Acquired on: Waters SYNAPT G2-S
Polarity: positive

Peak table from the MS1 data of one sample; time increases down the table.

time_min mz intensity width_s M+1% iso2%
11.21 313.1861 3.7e2 125 - -
11.21 170.1295 3.6e2 23 - -
11.21 206.1388 3.1e2 28 - -
11.21 293.1706 2.9e2 85 - -
11.21 187.1264 2.8e2 15 - -
11.27 258.2813 1.0e3 40 - -
11.27 294.2065 5.5e2 65 - -
11.27 441.2956 5.0e2 57 - -
11.27 163.0754 4.6e2 181 - -
11.27 182.1903 4.0e2 141 - -
11.27 180.1026 3.4e2 28 - -
11.27 271.1514 3.4e2 35 - -
11.27 105.0335 3.0e2 37 - -
11.35 310.2008 1.1e3 150 25 -
11.35 226.1437 1.0e3 185 - -
11.35 246.1557 9.8e2 20 - -
11.35 255.1325 8.3e2 16 - -
11.35 266.1236 8.2e2 20 - -
11.35 261.1295 5.0e2 52 - -
11.35 189.1602 4.5e2 37 - -
11.35 613.1712 2.9e2 64 - -
11.35 495.2576 2.7e2 37 - -
11.35 165.0878 2.6e2 53 - -
11.41 267.0038 6.3e2 25 - -
11.41 204.1134 5.6e2 70 - -
11.41 200.1278 5.3e2 97 - -
11.41 212.1647 4.9e2 21 - -
11.41 300.2021 4.2e2 73 - -
11.41 445.2611 4.1e2 113 - -
11.41 206.1149 3.5e2 20 - -
11.41 120.1025 3.3e2 28 - -
11.41 515.5363 3.1e2 40 - -
11.49 209.1715 1.4e3 73 - -
11.49 160.9013 1.0e3 73 - -
11.49 170.0933 1.0e3 23 - -
11.49 356.1907 7.8e2 37 - -
11.49 407.2267 7.1e2 43 - -
11.49 206.6539 5.6e2 118 - -
11.49 280.1904 4.7e2 40 - -
11.49 233.9144 4.3e2 105 - -
